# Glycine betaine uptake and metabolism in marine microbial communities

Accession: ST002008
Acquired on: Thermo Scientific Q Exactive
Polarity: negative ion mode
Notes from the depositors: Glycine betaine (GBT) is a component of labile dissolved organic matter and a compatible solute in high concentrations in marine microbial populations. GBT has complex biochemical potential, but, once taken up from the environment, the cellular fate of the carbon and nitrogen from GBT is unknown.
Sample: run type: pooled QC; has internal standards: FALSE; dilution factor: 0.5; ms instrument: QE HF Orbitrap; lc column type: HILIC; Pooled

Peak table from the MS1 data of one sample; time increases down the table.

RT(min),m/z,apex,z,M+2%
5.77,122.9663,1.5e5,-,-
5.80,188.9387,1.7e5,-,-
5.82,114.9350,6.0e5,-,-
5.82,172.0065,2.6e5,-,-
5.85,92.0493,1.3e5,-,-
5.86,154.0864,1.7e5,-,-
5.86,115.0389,1.5e5,-,-
5.88,65.0133,9.0e5,-,-
5.88,92.0241,8.6e5,-,-
5.88,163.0615,7.4e5,-,-
5.88,145.0509,6.4e5,-,-
5.88,150.0663,4.6e5,-,-
5.88,171.0666,4.5e5,-,-
5.88,148.0506,4.4e5,-,-
5.88,159.0667,4.2e5,-,-
5.88,111.0551,3.5e5,-,-
5.88,95.0239,3.2e5,-,-
5.88,138.0662,2.7e5,-,-
5.88,124.0505,2.5e5,-,-
5.88,110.0347,2.5e5,-,-
5.88,112.9980,1.6e5,-,-
5.91,114.9350,5.6e5,-,-
5.91,239.1061,1.2e5,-,-
5.93,61.0272,3.0e5,-,-
5.93,129.0910,1.8e5,-,-
5.94,239.1397,1.4e5,-,-
5.96,130.0399,6.7e5,-,-
5.96,120.0555,6.5e5,-,-
5.96,105.0446,6.0e5,-,-
5.96,131.0352,4.4e5,-,-
5.96,118.0399,3.7e5,-,-
5.96,147.0666,2.7e5,-,-
5.96,137.9394,1.6e5,-,-
5.97,172.9571,1.8e5,-,-
5.97,72.0078,1.3e5,-,-
5.97,90.9702,9.2e4,-,-
6.00,117.9275,1.5e5,-,-
6.00,88.0027,1.5e5,-,-
6.03,111.0188,1.5e5,-,-
6.03,227.2012,1.4e5,-,-
6.03,80.9154,1.1e5,-,-
6.08,61.1144,9.0e5,-,-
6.08,60.8695,8.6e5,-,-
6.08,61.0164,8.1e5,-,-
6.11,115.0752,5.4e5,-,-
6.11,102.0548,1.6e5,-,-
6.11,63.9994,1.5e5,-,-
6.11,115.0389,1.4e5,-,-
6.14,213.0727,1.7e5,-,-
6.14,96.9762,1.6e5,-,-
6.15,139.0582,4.0e5,-,-
6.15,560.8754,2.4e5,-,-
6.15,122.0348,2.0e5,-,-
6.15,128.0341,1.2e5,-,-
6.15,100.0392,9.4e4,-,-
6.17,219.0439,1.1e5,-,-
6.17,281.2485,1.1e5,-,-
6.17,164.0709,9.9e4,-,-
6.20,126.9968,2.7e5,-,-
6.26,60.9785,1.8e5,-,-
6.26,336.3274,1.3e5,-,-
6.27,118.0399,7.3e5,-,-
6.27,92.0242,6.9e5,-,-
6.27,61.0164,6.9e5,-,-
6.27,157.0509,6.7e5,-,-
6.27,123.0552,6.5e5,-,-
6.27,171.0667,6.2e5,-,-
6.27,105.0446,6.2e5,-,-
6.27,133.0508,6.0e5,-,-
6.27,121.0508,5.9e5,-,-
6.27,134.0349,5.6e5,-,-
6.27,148.0506,5.6e5,-,-
6.27,159.0666,5.1e5,-,-
6.27,150.0663,4.9e5,-,-
6.27,82.0286,4.3e5,-,-
6.27,136.0505,4.3e5,-,-
6.27,163.0615,4.2e5,-,-
6.27,122.0347,3.8e5,-,-
6.27,107.0240,3.7e5,-,-
6.27,110.0347,3.5e5,-,-
6.27,138.0662,3.4e5,-,-
6.27,146.0713,3.2e5,-,-
6.27,111.0551,2.9e5,-,-
6.27,99.0187,2.7e5,-,-
6.27,95.0239,2.4e5,-,-
6.27,162.0663,2.1e5,-,-
6.27,74.0234,1.6e5,-,-
6.27,239.1061,1.4e5,-,-
6.30,164.0709,1.0e5,-,-
6.32,325.1844,1.1e5,-,-
6.33,126.9969,3.6e5,-,-
6.35,123.9009,9.0e4,-,-
6.37,227.9305,1.7e5,-,-
6.38,114.9349,5.4e5,-,-
6.43,79.9560,1.4e5,-,-
6.44,120.0554,7.4e5,-,-
6.44,130.0399,6.8e5,-,-
6.44,121.0508,6.0e5,-,-
6.44,131.0352,5.9e5,-,-
6.44,157.0510,5.3e5,-,-
6.44,118.0399,5.0e5,-,-
6.44,133.0509,4.2e5,-,-
6.44,198.0779,3.1e5,-,-
6.44,186.0778,2.7e5,-,-
6.44,147.0665,2.4e5,-,-
6.44,162.0665,2.4e5,-,-
6.44,173.0823,1.7e5,-,-
6.44,146.0349,1.1e5,-,-
6.44,146.9724,1.1e5,-,-
6.46,60.8696,6.6e5,-,-
6.46,126.9861,2.5e5,-,-
6.46,60.9737,1.8e5,-,-
6.47,96.0555,1.9e5,-,-
6.49,114.9350,5.4e5,-,-
6.49,61.0266,2.7e5,-,-
6.49,87.0187,1.3e5,-,-
6.49,238.1277,1.0e5,-,-
6.51,61.0174,8.8e5,-,-
6.51,60.9575,2.1e5,-,-
6.51,227.2013,1.7e5,-,-
6.51,154.0864,1.4e5,-,-
6.52,126.9970,5.0e5,-,-
6.52,92.0493,1.6e5,-,-
6.54,164.0344,2.1e5,-,-
6.54,61.0080,1.6e5,-,-
6.54,138.0661,1.4e5,-,-
6.54,292.9306,7.8e4,-,-
6.55,60.9829,9.2e5,-,-
6.55,92.0242,4.4e5,-,-
6.57,61.0358,3.0e5,-,-
6.58,115.0389,1.3e5,-,-
6.58,101.0232,8.0e4,-,-
6.60,194.9052,2.7e5,-,-
6.60,117.0544,8.1e4,-,-
6.63,188.9387,1.4e5,-,-
6.65,227.9295,1.8e5,-,-
6.65,228.9315,1.5e5,-,-
6.65,239.1398,1.3e5,-,-
6.66,106.9796,1.2e5,-,-
6.68,60.8695,8.5e5,-,-
6.68,162.9591,1.5e5,-,-
6.69,132.0556,9.2e5,-,-
6.69,82.0398,9.2e5,-,-
6.69,91.0289,8.6e5,-,-
6.69,92.0242,6.8e5,-,-
6.69,145.0509,6.7e5,-,-
6.69,68.0129,6.6e5,-,-
6.69,120.0556,4.9e5,-,-
6.69,136.0505,4.8e5,-,-
6.69,82.0286,4.5e5,-,-
6.69,163.0616,3.9e5,-,-
6.69,95.0239,3.7e5,-,-
6.69,133.0508,3.7e5,-,-
6.69,148.0506,3.6e5,-,-
6.69,121.0508,3.5e5,-,-
6.69,159.0667,3.5e5,-,-
6.69,124.0505,3.4e5,-,-
6.69,111.0552,3.3e5,-,-
6.69,186.0779,3.3e5,-,-
6.69,99.0188,3.3e5,-,-
6.69,110.0347,3.1e5,-,-
6.69,138.0661,2.9e5,-,-
6.69,105.0446,2.6e5,-,-
6.69,147.0665,2.3e5,-,-
6.69,177.0773,2.2e5,-,-
6.69,107.0239,2.0e5,-,-
6.69,74.0234,1.8e5,-,-
6.69,117.9275,1.8e5,-,-
6.69,100.0392,1.5e5,-,-
6.69,125.9936,1.4e5,-,-
6.69,111.0188,9.8e4,-,-
6.69,186.9651,9.1e4,-,-
6.71,114.9350,5.0e5,-,-
6.71,126.9970,4.5e5,-,-
6.71,92.0494,1.5e5,-,-
6.71,87.0187,9.3e4,-,-
6.73,146.9649,9.7e4,-,-
6.74,61.0265,2.0e5,-,-
6.74,90.9701,1.1e5,-,-
6.76,88.0027,1.6e5,-,-
6.76,119.0337,7.2e4,-,-
6.77,61.0269,2.9e5,-,-
6.79,281.2487,1.1e5,-,-
6.79,89.0231,1.0e5,-,-
6.82,60.9739,1.7e5,-,-
6.87,138.0662,2.2e5,-,-
6.87,157.0511,2.1e5,-,-
6.87,124.0505,1.9e5,-,-
6.87,74.9926,1.3e5,-,-
6.88,82.0398,6.9e5,-,-
6.88,91.0289,6.1e5,-,-
6.88,92.0242,4.5e5,-,-
6.88,82.0286,4.0e5,-,-
6.88,130.0399,3.0e5,-,-
6.88,147.0667,2.6e5,-,-
6.88,134.0349,2.6e5,-,-
6.88,163.0616,2.6e5,-,-
6.88,171.0668,2.5e5,-,-
6.88,150.0663,2.3e5,-,-
6.88,107.0239,2.1e5,-,-
